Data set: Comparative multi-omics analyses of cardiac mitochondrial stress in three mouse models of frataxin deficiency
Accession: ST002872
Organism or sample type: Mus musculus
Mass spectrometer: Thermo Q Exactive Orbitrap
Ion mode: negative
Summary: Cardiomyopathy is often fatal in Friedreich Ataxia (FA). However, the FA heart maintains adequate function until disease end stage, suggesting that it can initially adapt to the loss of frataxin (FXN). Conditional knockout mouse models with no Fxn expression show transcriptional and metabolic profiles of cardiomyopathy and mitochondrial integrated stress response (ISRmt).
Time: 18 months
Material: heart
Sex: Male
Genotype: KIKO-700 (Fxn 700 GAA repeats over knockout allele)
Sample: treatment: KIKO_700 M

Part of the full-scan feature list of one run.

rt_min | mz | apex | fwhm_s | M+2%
3.76 | 195.933 | 1.4e4 | 23 | -
3.80 | 431.047 | 1.4e4 | 37 | -
3.80 | 83.014 | 1.3e4 | 25 | -
3.82 | 171.012 | 2.7e4 | 21 | -
3.85 | 132.038 | 1.5e4 | 23 | -
3.85 | 148.999 | 1.3e4 | 80 | -
3.87 | 188.986 | 8.1e4 | 16 | -
3.87 | 220.082 | 2.4e4 | 25 | -
3.87 | 202.014 | 1.6e4 | 176 | -
3.87 | 188.035 | 1.5e4 | 119 | -
3.87 | 132.057 | 1.3e4 | 57 | -
3.89 | 211.072 | 4.2e4 | 24 | -
3.89 | 119.025 | 1.4e4 | 24 | -
3.89 | 135.056 | 1.3e4 | 72 | -
3.91 | 160.999 | 1.5e4 | 64 | -
3.91 | 157.014 | 1.2e4 | 44 | -
3.91 | 150.887 | 1.2e4 | 67 | -
3.94 | 163.061 | 1.6e4 | 134 | -
3.96 | 145.999 | 1.4e4 | 55 | -
3.98 | 198.892 | 1.3e4 | 21 | -
3.98 | 212.056 | 1.3e4 | 41 | -
3.98 | 274.962 | 1.3e4 | 17 | -
4.05 | 177.032 | 2.5e4 | 15 | -
4.05 | 128.030 | 2.2e4 | 25 | -
4.07 | 236.093 | 2.9e4 | 33 | -
4.07 | 248.079 | 2.0e4 | 23 | -
4.07 | 308.100 | 1.9e4 | 23 | -
4.07 | 119.025 | 1.3e4 | 13 | -
4.09 | 121.944 | 8.5e4 | 175 | -
4.09 | 92.928 | 5.8e4 | 167 | -
4.09 | 202.108 | 5.4e4 | 34 | -
4.09 | 121.041 | 3.7e4 | 11 | -
4.09 | 148.970 | 1.4e4 | 64 | -
4.11 | 109.006 | 9.5e4 | 8 | -
4.11 | 128.038 | 4.9e4 | 8 | -
4.14 | 149.988 | 7.8e4 | 8 | -
4.14 | 109.000 | 4.4e4 | 96 | -
4.14 | 149.947 | 2.4e4 | 24 | -
4.14 | 138.039 | 1.5e4 | 70 | -
4.16 | 151.021 | 1.5e4 | 32 | -
4.16 | 246.057 | 1.4e4 | 39 | -
4.20 | 213.044 | 2.0e4 | 23 | -
4.20 | 206.082 | 2.0e4 | 38 | -
4.20 | 189.040 | 1.3e4 | 36 | -
4.25 | 109.001 | 4.0e4 | 106 | -
4.25 | 177.032 | 2.2e4 | 15 | -
4.25 | 119.976 | 2.0e4 | 65 | -
4.27 | 121.041 | 3.5e4 | 63 | -
4.27 | 128.040 | 2.1e4 | 61 | -
4.27 | 173.118 | 1.5e4 | 55 | -
4.29 | 177.048 | 1.9e4 | 44 | -
4.29 | 113.989 | 1.5e4 | 70 | -
4.29 | 151.021 | 1.5e4 | 25 | -
4.29 | 131.054 | 1.4e4 | 89 | -
4.29 | 83.014 | 1.3e4 | 5 | -
4.31 | 128.030 | 2.2e4 | 76 | -
4.31 | 140.072 | 1.3e4 | 97 | -
4.34 | 235.102 | 1.9e4 | 29 | -
4.34 | 244.985 | 1.6e4 | 110 | -
4.36 | 112.056 | 2.2e4 | 92 | -
4.36 | 112.048 | 1.9e4 | 61 | -
4.36 | 162.982 | 1.3e4 | 61 | -
4.36 | 264.109 | 1.3e4 | 17 | -
4.36 | 107.008 | 1.3e4 | 24 | -
4.38 | 138.031 | 3.7e4 | 42 | -
4.38 | 119.039 | 1.4e4 | 28 | -
4.38 | 106.041 | 1.3e4 | 9 | -
4.40 | 174.077 | 2.4e4 | 36 | -
4.43 | 165.055 | 4.4e4 | 29 | -
4.43 | 183.041 | 1.4e4 | 51 | -
4.43 | 144.041 | 1.3e4 | 23 | -
4.45 | 160.040 | 4.1e4 | 31 | -
4.45 | 148.906 | 2.9e4 | 21 | -
4.45 | 238.927 | 1.8e4 | 19 | -
4.45 | 177.048 | 1.6e4 | 16 | -
4.47 | 154.025 | 4.1e4 | 16 | -
4.47 | 205.867 | 2.9e4 | 16 | -
4.49 | 127.897 | 3.6e4 | 23 | -
4.49 | 220.029 | 2.0e4 | 15 | -
4.49 | 216.830 | 1.6e4 | 12 | -
4.52 | 204.030 | 1.5e5 | 27 | -
4.52 | 147.946 | 7.2e4 | 19 | -
4.52 | 149.945 | 5.0e4 | 24 | -
4.52 | 122.072 | 4.8e4 | 103 | -
4.52 | 212.835 | 3.7e4 | 17 | -
4.52 | 261.134 | 1.4e4 | 31 | -
4.54 | 125.900 | 9.2e4 | 19 | -
4.54 | 146.908 | 6.9e4 | 17 | -
4.54 | 214.833 | 4.0e4 | 15 | -
4.54 | 103.957 | 2.4e4 | 20 | -
4.54 | 158.871 | 2.0e4 | 15 | -
4.54 | 166.993 | 1.5e4 | 103 | -
4.54 | 107.956 | 1.3e4 | 80 | -
4.54 | 195.933 | 1.3e4 | 47 | -
4.56 | 223.798 | 4.0e4 | 15 | -
4.56 | 203.869 | 3.7e4 | 15 | -
4.56 | 167.837 | 3.3e4 | 23 | -
4.56 | 221.800 | 2.9e4 | 16 | -
4.56 | 169.834 | 2.6e4 | 40 | -
4.56 | 171.831 | 1.8e4 | 17 | -
